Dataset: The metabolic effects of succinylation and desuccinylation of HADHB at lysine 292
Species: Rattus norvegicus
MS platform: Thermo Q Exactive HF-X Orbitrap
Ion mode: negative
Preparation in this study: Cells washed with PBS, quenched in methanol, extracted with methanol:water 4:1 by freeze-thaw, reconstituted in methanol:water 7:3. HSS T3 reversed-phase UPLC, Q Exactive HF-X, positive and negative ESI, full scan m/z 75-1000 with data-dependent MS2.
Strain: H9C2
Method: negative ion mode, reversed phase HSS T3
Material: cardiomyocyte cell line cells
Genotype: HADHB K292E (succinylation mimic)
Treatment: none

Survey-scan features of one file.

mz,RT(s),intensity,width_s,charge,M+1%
329.084,90,1.2e6,30,-,-
408.114,90,1.1e6,7,-,-
242.079,90,9.0e5,37,-,-
340.915,90,7.7e5,14,-,-
171.065,90,7.0e5,15,-,-
376.118,91,2.8e6,11,-,-
236.931,91,1.8e6,22,-,-
92.024,91,1.6e6,8,-,-
197.042,91,1.5e6,10,-,-
422.024,91,1.1e6,9,-,-
108.901,91,8.7e5,52,-,-
296.868,91,8.6e5,7,-,-
387.026,91,8.3e5,22,-,-
76.017,91,5.9e5,6,-,-
382.137,91,2.4e6,7,-,-
303.035,91,1.2e6,21,-,-
485.092,91,1.1e6,7,-,-
298.930,91,1.1e6,22,-,-
522.953,91,7.7e5,22,-,-
76.015,91,7.0e5,9,-,-
80.962,91,5.5e5,16,-,-
533.185,92,3.9e6,7,-,-
135.043,92,3.4e6,10,-,-
356.120,92,2.9e6,13,-,-
75.515,92,1.7e6,10,-,-
178.962,92,1.3e6,19,-,-
75.518,92,1.3e6,10,-,-
217.119,92,8.7e5,15,-,-
197.056,92,8.6e5,9,-,-
238.928,92,7.0e5,16,-,-
81.527,92,6.9e5,11,-,-
231.135,93,1.4e6,20,-,-
107.035,93,1.3e6,10,-,-
312.094,93,1.1e6,9,-,-
255.217,93,7.0e5,5,-,-
436.080,93,5.6e5,6,-,-
256.935,93,5.5e5,7,-,-
377.120,93,5.5e5,3,-,-
151.042,94,2.4e6,10,-,-
198.975,94,1.4e6,21,-,-
240.976,94,9.9e5,29,-,-
342.105,94,7.6e5,7,-,-
177.040,94,6.9e5,4,-,-
463.998,94,6.1e5,11,-,-
305.569,94,7.7e5,9,-,-
294.824,94,7.6e5,10,-,-
216.087,94,5.8e5,14,-,-
280.978,95,9.8e5,16,-,-
386.036,95,8.4e5,31,-,-
258.146,96,7.9e5,20,-,-
158.089,96,6.4e5,12,-,-
240.484,96,6.3e5,7,-,-
587.026,96,6.3e5,8,-,-
443.019,97,1.1e6,9,-,-
310.864,97,7.4e5,11,-,-
327.935,97,7.4e5,6,-,-
404.998,97,7.2e5,28,-,-
162.892,97,6.5e5,10,-,-
483.981,97,6.3e5,4,-,-
94.980,97,5.7e5,10,-,-
247.112,97,5.7e5,10,-,-
134.894,97,5.5e5,7,-,-
514.801,97,5.1e5,7,-,-
524.929,97,4.9e5,6,-,-
96.962,98,2.0e6,22,-,-
567.960,98,6.8e5,8,-,-
613.144,98,6.0e5,9,-,-
96.978,99,8.6e5,9,-,-
199.097,99,6.4e5,6,-,-
414.783,99,6.0e5,7,-,-
216.881,99,5.6e5,8,-,-
208.930,99,5.5e5,9,-,-
155.034,99,5.1e5,7,-,-
195.811,99,5.0e5,5,-,-
289.009,100,3.7e6,34,-,-
116.034,100,2.3e6,72,-,-
354.826,100,7.6e5,12,-,-
154.880,100,6.0e5,11,-,-
156.066,100,5.6e5,38,-,-
316.420,100,5.2e5,5,-,-
132.867,100,5.0e5,11,-,-
160.061,100,5.5e5,10,-,-
172.142,100,5.0e5,6,-,-
75.008,101,2.3e6,16,-,-
85.003,101,1.6e6,9,-,-
84.008,101,1.4e6,6,-,-
113.034,101,1.3e6,17,-,-
100.003,101,1.1e6,30,-,-
136.051,101,7.0e5,7,-,-
127.050,101,6.7e5,13,-,-
147.029,101,6.5e5,40,-,-
326.087,101,5.4e5,4,-,-
232.975,102,8.9e5,19,-,-
134.864,102,7.8e5,7,-,-
113.060,102,6.2e5,9,-,-
131.034,103,2.9e6,67,-,-
286.070,103,1.1e6,9,-,-
256.875,103,6.7e5,7,-,-
328.058,103,6.2e5,20,-,-
240.484,103,5.4e5,7,-,-
297.243,103,7.4e5,10,-,-
289.944,103,6.7e5,8,-,-
144.029,103,6.6e5,15,-,-
136.099,103,5.3e5,5,-,-
113.023,104,2.7e6,286,-,-
114.019,104,1.9e6,28,-,-
276.085,104,1.1e6,13,-,-
152.001,104,7.4e5,7,-,-
208.844,104,7.1e5,22,-,-
655.106,104,6.8e5,11,-,-
187.107,104,6.7e5,16,-,-
378.134,104,6.5e5,13,-,-
126.030,104,5.8e5,5,-,-
110.898,104,5.0e5,18,-,-
341.989,105,3.3e6,13,-,-
433.136,105,1.5e6,10,-,-
411.086,105,1.2e6,8,-,-
247.079,105,2.5e6,13,-,-
284.090,105,1.3e6,6,-,-
467.049,105,9.7e5,6,-,-
529.046,105,9.2e5,5,-,-
119.038,105,8.0e5,14,-,-
119.049,105,7.1e5,7,-,-
266.804,105,6.8e5,19,-,-
118.065,105,6.7e5,10,-,-
152.071,105,5.8e5,4,-,-
491.094,105,5.8e5,9,-,-
270.798,105,5.8e5,11,-,-
306.029,105,5.7e5,10,-,-
363.970,105,5.7e5,10,-,-
382.137,105,5.0e5,8,-,-
83.024,106,6.6e6,9,-,-
180.066,106,5.2e6,10,-,-
200.047,106,5.1e6,9,-,-
214.071,106,3.0e6,7,-,-
196.060,106,2.1e6,9,-,-
366.032,106,1.7e6,14,-,-
102.019,106,1.6e6,34,-,-
201.124,106,1.5e6,8,-,-
361.485,106,1.1e6,7,2,50
399.946,106,9.8e5,13,-,-
190.026,106,8.8e5,16,-,-
198.076,106,8.3e5,13,-,-
110.024,106,6.5e5,10,-,-
337.947,106,5.9e5,12,-,-
588.074,106,5.9e5,7,-,-
401.945,106,5.9e5,15,-,-
262.048,107,6.6e6,10,1,13
409.090,107,2.6e6,9,-,-
471.089,107,2.1e6,8,-,-
279.989,107,2.0e6,11,-,-
202.045,107,1.7e6,10,-,-
461.947,107,9.6e5,10,-,-
339.944,107,8.9e5,8,-,-
406.162,107,8.6e5,7,-,-
238.003,107,8.5e5,8,-,-
422.158,107,8.1e5,7,-,-
108.044,107,6.1e5,13,-,-
272.031,107,4.9e5,7,-,-
329.149,108,2.1e6,7,-,-
343.986,108,1.3e6,10,-,-
97.029,108,7.4e5,31,-,-
723.985,108,7.0e5,7,-,-
129.037,108,6.9e5,25,-,-
169.050,108,5.0e5,24,-,-
281.985,109,1.3e6,16,-,-
102.027,109,9.4e5,111,-,-
101.019,109,6.7e5,34,-,-
302.087,109,6.7e5,7,-,-
201.052,109,6.5e5,5,-,-
304.033,109,1.5e6,17,-,-
157.013,109,7.6e5,31,-,-
293.054,110,5.6e6,8,1,15
279.056,110,3.3e6,9,1,13
125.034,110,2.9e6,10,-,-
328.078,110,2.1e6,16,-,-
99.008,110,2.0e6,56,-,-
96.975,110,1.8e6,16,-,-
579.024,110,1.2e6,64,-,-
317.099,110,1.0e6,7,-,-
410.081,110,8.8e5,13,-,-
253.217,110,6.3e5,35,-,-
90.027,111,2.2e6,236,-,-
134.052,111,5.5e5,6,-,-
241.082,111,4.1e6,7,-,-
301.103,111,2.0e6,7,-,-
199.058,111,1.4e6,10,-,-
278.114,111,9.4e5,7,-,-
141.029,111,7.4e5,20,-,-
91.028,111,6.0e5,13,-,-
110.024,111,5.7e5,34,-,-
270.797,111,5.6e5,7,-,-
141.091,111,4.9e5,9,-,-
384.152,112,8.5e5,5,-,-
231.044,113,2.7e6,37,-,-
147.011,113,1.8e6,16,-,-
576.906,113,9.6e5,9,-,-
175.014,114,8.0e5,7,-,-
178.963,114,7.0e5,23,-,-
185.056,114,2.2e6,29,-,-
